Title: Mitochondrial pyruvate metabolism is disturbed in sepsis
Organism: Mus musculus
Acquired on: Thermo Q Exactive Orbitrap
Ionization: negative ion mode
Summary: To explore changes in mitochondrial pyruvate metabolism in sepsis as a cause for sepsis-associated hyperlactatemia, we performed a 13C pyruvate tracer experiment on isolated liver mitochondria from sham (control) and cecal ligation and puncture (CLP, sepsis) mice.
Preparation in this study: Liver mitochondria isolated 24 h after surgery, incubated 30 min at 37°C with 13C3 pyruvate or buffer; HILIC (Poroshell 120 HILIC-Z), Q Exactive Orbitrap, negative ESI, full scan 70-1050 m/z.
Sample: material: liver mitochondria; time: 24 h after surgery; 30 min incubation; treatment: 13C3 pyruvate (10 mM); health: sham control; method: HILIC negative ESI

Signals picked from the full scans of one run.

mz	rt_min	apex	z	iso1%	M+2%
324.252	29.68	1.2e6	-	-	-
206.162	29.68	7.3e5	-	-	-
455.263	29.68	5.4e5	-	-	-
439.316	29.69	1.1e6	-	-	-
165.040	29.69	6.1e5	-	-	-
340.247	29.70	1.6e6	1	23	-
205.159	29.71	5.2e6	-	-	-
661.382	29.71	8.0e5	-	-	-
479.264	29.71	5.7e5	-	-	-
269.186	29.71	4.9e5	-	-	-
295.226	29.74	7.7e6	1	20	-
327.178	29.74	9.8e5	-	-	-
379.294	29.74	9.0e5	-	-	-
360.227	29.74	7.3e5	-	-	-
503.264	29.75	5.3e5	-	-	-
817.499	29.76	8.7e5	-	-	-
435.358	29.76	5.1e5	-	-	-
578.490	29.77	7.4e5	-	-	-
99.009	29.77	7.2e5	-	-	-
413.300	29.78	1.2e7	1	25	-
139.076	29.78	1.8e6	-	-	-
389.255	29.78	1.8e6	1	19	27
192.139	29.81	5.0e5	-	-	-
414.284	29.82	9.3e5	-	-	-
249.185	29.83	6.3e6	1	18	-
346.248	29.84	1.2e6	1	16	-
99.009	29.84	7.0e5	-	-	-
453.332	29.85	1.7e6	1	26	-
621.304	29.85	1.3e6	1	33	-
399.285	29.85	9.8e5	1	25	-
429.332	29.85	4.8e5	-	-	-
376.260	29.86	4.7e5	-	-	-
320.198	29.87	7.2e5	-	-	-
407.290	29.88	6.3e5	-	-	-
345.245	29.89	5.9e6	-	-	-
227.212	29.89	6.1e5	-	-	-
554.346	29.90	3.4e6	1	29	-
433.306	29.90	1.7e6	1	31	-
330.226	29.90	1.2e6	-	-	-
99.009	29.90	7.9e5	-	-	-
542.453	29.90	5.5e5	-	-	-
297.225	29.90	4.9e5	-	-	-
441.295	29.91	8.1e5	-	-	-
297.253	29.91	6.6e5	-	-	-
415.258	29.91	4.8e5	-	-	-
461.150	29.92	4.7e6	1	17	14
397.305	29.92	1.7e6	1	22	-
347.268	29.92	4.8e5	-	-	-
296.221	29.93	2.8e6	-	-	-
301.058	29.93	5.0e5	-	-	-
402.284	29.93	4.6e5	-	-	-
401.129	29.94	2.3e6	-	-	-
485.358	29.95	1.2e6	1	24	-
337.203	29.96	1.0e7	1	17	-
407.326	29.96	8.4e5	-	-	-
533.288	29.96	7.0e5	-	-	-
439.103	29.96	5.6e5	-	-	-
467.348	29.97	1.5e6	1	26	-
571.288	29.98	4.8e6	1	28	5
299.257	29.98	1.7e6	1	23	-
550.458	29.98	7.8e5	1	35	-
361.247	29.99	4.8e5	-	-	-
342.262	30.00	1.3e6	-	-	-
271.226	30.01	1.1e7	1	18	-
483.343	30.04	9.3e5	1	31	-
393.292	30.05	4.7e5	-	-	-
380.278	30.06	5.7e6	1	23	-
368.278	30.06	9.3e5	-	-	-
557.288	30.06	8.5e5	-	-	-
531.317	30.06	5.6e5	-	-	-
505.300	30.07	1.2e6	1	28	-
496.267	30.07	1.0e6	1	28	-
284.221	30.08	1.0e7	1	16	-
376.268	30.08	1.9e6	-	-	-
437.106	30.08	1.1e6	-	-	-
434.235	30.08	9.6e5	-	-	-
269.186	30.08	4.5e5	-	-	-
345.241	30.09	4.9e6	1	24	-
424.305	30.09	4.7e5	-	-	-
509.288	30.10	1.1e7	-	-	-
483.272	30.10	1.1e6	-	-	-
424.341	30.12	9.7e5	-	-	-
339.197	30.13	1.0e7	1	21	5
510.291	30.13	2.6e6	-	-	-
369.274	30.13	2.6e6	1	23	-
381.229	30.14	7.9e6	1	18	5
299.232	30.14	3.2e6	1	16	-
321.241	30.14	2.1e6	-	-	-
429.295	30.14	1.2e6	1	25	-
377.271	30.14	1.1e6	-	-	-
653.300	30.15	5.2e5	-	-	-
351.251	30.16	1.4e6	1	26	-
597.304	30.18	3.5e6	1	32	-
386.289	30.18	1.1e6	1	26	-
405.310	30.18	5.9e5	-	-	-
197.154	30.19	1.9e6	-	-	-
405.285	30.19	1.1e6	-	-	-
142.123	30.20	3.9e6	1	8	-
376.260	30.20	1.9e6	1	21	31
354.262	30.22	1.4e7	1	21	2
769.500	30.22	6.0e5	-	-	-
567.287	30.22	5.0e5	-	-	-
425.256	30.22	4.7e6	1	23	-
580.361	30.22	6.8e5	-	-	-
322.245	30.22	4.9e5	-	-	-
341.278	30.23	5.2e5	-	-	-
393.310	30.24	1.7e6	1	24	-
430.363	30.25	2.1e6	1	27	-
319.226	30.25	1.4e6	1	20	-
100.933	30.26	1.2e7	-	-	-
275.200	30.26	7.5e5	-	-	-
370.342	30.26	6.3e5	-	-	-
393.292	30.26	4.8e5	-	-	-
686.538	30.26	4.7e5	-	-	-
478.328	30.28	6.1e5	-	-	-
469.283	30.29	2.6e6	1	23	-
418.306	30.29	5.8e5	-	-	-
114.092	30.30	1.7e6	-	-	-
297.242	30.31	1.1e7	1	19	-
196.170	30.31	1.7e6	1	13	-
431.311	30.31	1.0e6	-	-	-
304.226	30.31	8.1e5	-	-	-
559.304	30.31	5.8e5	-	-	-
582.377	30.32	1.5e6	-	-	-
426.368	30.32	4.8e5	-	-	-
487.353	30.33	4.9e5	-	-	-
361.185	30.35	6.4e5	-	-	-
513.309	30.36	1.3e6	1	26	-
409.234	30.37	6.9e5	-	-	-
480.308	30.38	1.4e6	-	-	-
99.009	30.39	7.6e5	-	-	-
393.291	30.39	4.8e5	-	-	-
428.348	30.40	4.0e6	1	24	-
368.326	30.40	2.2e6	1	27	-
239.201	30.40	1.9e6	-	-	-
346.247	30.40	1.7e6	1	22	-
496.411	30.40	1.6e6	1	31	-
406.269	30.40	1.3e6	1	23	-
321.208	30.40	1.1e6	-	-	-
404.303	30.40	7.0e5	-	-	-
557.336	30.40	5.6e5	-	-	-
401.300	30.41	1.3e6	1	30	-
583.380	30.41	4.8e5	-	-	-
391.272	30.42	2.1e6	1	25	-
416.300	30.42	1.6e6	1	23	-
415.316	30.43	1.3e7	1	23	-
403.271	30.43	1.5e6	1	19	32
159.122	30.43	9.0e5	-	-	-
413.337	30.44	1.3e6	1	25	-
427.316	30.45	5.0e6	1	24	-
139.076	30.45	8.9e5	-	-	-
393.292	30.45	5.1e5	-	-	-
158.118	30.46	9.9e6	-	-	-
227.212	30.46	6.1e6	1	14	-
254.370	30.46	3.4e6	-	-	-
486.390	30.46	6.7e5	-	-	-
286.237	30.46	5.6e5	-	-	-
441.368	30.46	4.6e5	-	-	-
272.222	30.46	7.4e5	-	-	-
393.268	30.46	7.3e5	-	-	-
353.315	30.47	4.9e5	-	-	-
248.201	30.49	8.6e5	-	-	-
413.373	30.50	5.2e6	1	27	-
240.232	30.50	1.1e6	-	-	-
393.283	30.50	8.1e5	-	-	-
417.322	30.50	5.7e5	-	-	-
283.237	30.52	4.4e6	1	16	-
643.317	30.53	1.4e6	1	34	-
586.645	30.53	5.6e5	-	-	-
687.519	30.53	5.1e5	-	-	-
501.353	30.54	8.8e5	1	29	-
253.364	30.55	1.1e7	-	-	-
620.321	30.56	4.8e5	-	-	-
392.290	30.60	5.3e6	-	-	-
526.458	30.60	1.7e6	1	29	-
353.278	30.60	1.5e6	-	-	-
252.357	30.61	1.6e6	-	-	-
422.326	30.62	7.2e5	1	30	-
213.074	30.62	4.8e5	-	-	-
627.498	30.63	1.3e6	1	48	-
340.283	30.63	5.1e5	-	-	-
619.318	30.64	1.5e6	-	-	-
408.358	30.64	7.1e5	-	-	-
445.319	30.64	5.5e5	1	41	-
325.215	30.65	5.3e6	1	23	-
468.379	30.65	1.0e6	1	32	-
415.352	30.65	5.4e5	-	-	-
425.344	30.65	5.3e5	-	-	-
369.274	30.67	1.3e6	1	24	-
323.257	30.67	5.2e5	-	-	-
172.098	30.68	3.2e6	1	9	-
241.216	30.69	5.2e6	1	17	-
338.268	30.69	7.5e5	-	-	-
99.009	30.69	8.4e5	-	-	-
424.341	30.70	1.8e6	-	-	-
356.297	30.73	1.5e6	-	-	-
353.267	30.73	1.1e6	1	21	-
403.316	30.74	7.9e5	-	-	-
483.379	30.75	2.6e6	1	26	-
423.357	30.75	6.3e5	-	-	-
427.389	30.76	1.4e7	1	28	-
417.331	30.76	2.6e6	1	26	-
499.338	30.76	6.0e5	-	-	-
633.491	30.76	5.2e5	-	-	-
355.294	30.77	6.3e6	-	-	-
254.248	30.77	2.4e6	1	18	-
299.268	30.77	1.4e6	-	-	-
324.252	30.77	5.2e5	-	-	-
318.242	30.78	4.0e6	1	23	-
99.009	30.78	8.1e5	-	-	-
588.466	30.79	1.6e6	1	39	-
279.223	30.79	5.0e5	-	-	-
382.294	30.82	2.9e6	1	24	-
525.302	30.82	1.0e6	-	-	-
384.321	30.82	7.8e5	-	-	-
444.343	30.83	1.3e6	-	-	-
530.369	30.83	8.8e5	-	-	-
265.216	30.83	6.4e5	-	-	-
359.289	30.84	1.0e6	-	-	-
407.326	30.84	7.5e5	-	-	-
409.342	30.84	7.2e5	1	31	-
473.281	30.85	5.6e6	1	30	4
524.298	30.87	4.2e6	-	-	-
332.269	30.87	7.7e5	-	-	-
99.009	30.89	6.8e5	-	-	-
471.331	30.91	9.2e5	1	32	20
213.074	30.91	4.9e5	-	-	-
212.069	30.94	4.8e5	-	-	-
253.208	30.94	4.6e5	-	-	-
595.318	30.95	1.0e6	-	-	-
255.223	30.95	8.2e5	-	-	-
471.379	30.95	5.9e5	-	-	-
401.337	30.97	1.5e6	1	27	-
448.316	30.97	7.3e5	-	-	-
388.295	30.97	5.9e5	1	27	-
99.009	30.99	7.3e5	-	-	-
455.347	30.99	7.2e5	1	31	-
254.219	31.00	1.4e7	1	8	-
299.257	31.00	4.1e6	-	-	-
843.514	31.00	1.2e6	-	-	-
585.491	31.02	1.2e6	1	40	-
300.261	31.03	8.1e5	-	-	-
116.928	31.04	8.2e6	-	-	-
314.268	31.05	6.7e5	-	-	-
213.074	31.05	4.7e5	-	-	-
383.172	31.06	4.2e6	1	13	10
255.223	31.06	1.2e6	-	-	-
397.305	31.06	1.2e6	-	-	-
323.151	31.06	1.0e6	-	-	-
312.252	31.06	5.2e5	-	-	-
327.218	31.09	1.1e6	-	-	-
99.008	31.09	7.4e5	-	-	-
376.320	31.09	6.6e5	-	-	-
621.333	31.10	1.3e6	1	32	-
528.474	31.10	7.2e5	1	41	-
212.069	31.10	5.0e5	-	-	-
585.342	31.11	5.6e5	-	-	-
581.457	31.11	5.5e5	-	-	-
774.594	31.11	4.6e5	-	-	-
659.506	31.12	6.2e6	1	48	-
673.522	31.12	1.8e6	1	51	-
844.517	31.12	7.1e5	-	-	-
437.235	31.12	5.7e5	-	-	-
888.564	31.12	4.7e5	-	-	-
655.472	31.13	1.4e7	1	46	12
524.277	31.13	6.0e6	1	29	6
409.234	31.13	9.0e5	1	28	-
677.453	31.13	5.4e5	1	64	-
72.833	31.13	4.8e5	-	-	-
554.385	31.13	4.6e5	-	-	-
363.207	31.13	8.4e6	1	25	33
283.241	31.13	1.8e6	-	-	-
810.526	31.13	9.3e5	1	53	-
773.591	31.14	8.9e5	-	-	-
443.347	31.14	6.3e5	-	-	-
755.628	31.15	7.9e5	1	60	-
603.353	31.15	5.5e5	-	-	-
427.157	31.15	5.2e5	-	-	-
328.224	31.15	4.9e5	-	-	-
500.277	31.16	7.8e6	1	27	-
661.514	31.16	6.8e5	-	-	-
99.009	31.16	6.4e5	-	-	-
393.293	31.16	5.0e5	-	-	-
81.810	31.16	4.8e5	-	-	-
254.248	31.17	2.9e6	1	18	-
327.241	31.17	1.8e6	1	25	-
366.208	31.17	7.7e5	-	-	-
327.223	31.18	1.3e6	-	-	-
327.221	31.20	1.6e6	-	-	-
241.216	31.22	9.3e6	1	17	-
327.243	31.22	1.5e6	-	-	-
327.246	31.22	4.9e5	-	-	-
116.928	31.23	9.3e6	-	-	-
476.277	31.23	3.3e6	1	28	-
325.272	31.23	8.1e5	-	-	-
303.239	31.24	8.6e5	-	-	-
454.352	31.24	5.6e5	-	-	-
556.385	31.25	1.2e6	1	41	-
213.074	31.27	5.1e5	-	-	-
631.472	31.28	1.1e7	1	46	10
439.316	31.28	1.2e6	1	27	-
378.335	31.29	3.0e6	-	-	-
731.628	31.29	7.3e5	1	43	-
682.576	31.29	6.9e5	1	48	-
403.156	31.29	6.1e5	-	-	-
447.342	31.29	5.5e5	-	-	-
303.214	31.29	5.0e5	-	-	-
385.233	31.30	9.6e5	-	-	-
303.245	31.30	7.4e5	-	-	-
75.810	31.30	7.3e5	-	-	-
116.928	31.31	1.1e7	-	-	-
868.517	31.31	9.9e5	-	-	-
341.278	31.31	6.7e5	-	-	-
304.225	31.31	6.6e5	-	-	-
399.219	31.31	6.4e5	-	-	-
305.238	31.32	9.8e6	-	-	-
113.926	31.32	2.8e6	-	-	-
117.919	31.32	1.8e6	-	-	-
303.243	31.32	1.5e6	1	19	-
279.220	31.32	1.4e6	-	-	-
98.939	31.32	1.1e6	-	-	-
303.240	31.33	2.8e6	1	10	-
267.243	31.33	1.3e6	-	-	-
425.336	31.33	2.4e6	1	26	-
387.320	31.34	4.2e6	1	25	-
411.321	31.34	7.5e5	-	-	-
629.454	31.34	4.9e5	1	59	-
279.223	31.35	3.7e6	1	17	-
304.226	31.35	7.2e5	-	-	-
279.218	31.35	7.0e5	-	-	-
110.976	31.36	1.8e6	-	-	-
867.513	31.36	1.7e6	-	-	-
467.348	31.36	9.7e5	-	-	-
413.234	31.36	9.1e5	-	-	-
745.500	31.36	7.5e5	-	-	-
306.241	31.36	7.5e5	-	-	-
133.923	31.36	7.0e5	-	-	-
145.014	31.36	6.3e5	-	-	-
341.267	31.36	5.8e5	-	-	-
280.243	31.36	5.7e5	-	-	-
461.313	31.36	4.7e5	-	-	-
339.207	31.37	7.6e6	1	25	30
635.506	31.37	7.4e6	1	42	10
116.921	31.37	6.4e6	-	-	-
99.926	31.37	5.4e6	-	-	-
132.923	31.37	5.1e6	-	-	-
131.944	31.37	3.5e6	1	9	-
101.934	31.37	2.1e6	-	-	-
749.591	31.37	1.3e6	-	-	-
827.567	31.37	6.8e5	1	58	-
628.362	31.37	5.6e5	1	48	-
649.522	31.38	2.6e6	1	51	13
493.363	31.38	2.1e6	1	28	-
923.499	31.38	1.1e6	-	-	-
325.236	31.38	9.4e5	-	-	-
368.246	31.38	8.9e5	-	-	-
461.247	31.38	4.9e5	-	-	-
213.073	31.38	4.6e5	-	-	-
303.222	31.39	3.3e6	1	22	-
303.224	31.39	3.0e6	1	24	-
532.387	31.39	9.9e5	1	44	39
72.717	31.39	5.5e5	-	-	-
303.217	31.40	7.1e5	-	-	-
750.594	31.40	7.0e5	-	-	-
605.454	31.40	5.3e5	-	-	-
389.234	31.41	1.2e6	-	-	-
339.251	31.41	4.5e5	-	-	-
339.299	31.42	1.9e6	1	22	-
556.432	31.42	8.9e5	-	-	-
280.227	31.42	8.0e5	-	-	-
331.225	31.42	6.8e5	-	-	-
375.218	31.42	6.6e5	-	-	-
304.227	31.42	5.8e5	-	-	-
306.241	31.42	5.1e5	-	-	-
170.118	31.43	2.2e6	-	-	-
279.279	31.44	4.9e5	-	-	-
361.233	31.45	1.3e6	1	25	-
282.239	31.45	5.5e5	-	-	-
924.503	31.45	4.9e5	-	-	-
559.472	31.46	1.1e7	1	40	8
279.239	31.46	3.3e6	-	-	-
315.207	31.47	2.4e6	-	-	-
317.204	31.47	8.4e5	-	-	-
469.436	31.47	6.5e5	1	31	-
611.507	31.48	4.2e6	1	40	-
725.592	31.48	8.6e5	1	52	-
282.241	31.48	4.8e5	-	-	-
402.310	31.49	6.3e5	-	-	-
279.246	31.49	5.3e5	-	-	-
625.522	31.50	1.6e6	1	47	-
128.949	31.50	1.5e6	-	-	-
581.454	31.50	5.1e5	-	-	-
316.211	31.50	5.0e5	-	-	-
279.241	31.51	2.8e6	-	-	-
279.244	31.51	8.5e5	-	-	-
369.274	31.51	7.5e5	-	-	-
405.266	31.52	1.8e6	1	30	-
387.292	31.52	4.9e5	-	-	-
462.332	31.55	7.9e5	-	-	-
386.289	31.56	1.7e6	-	-	-
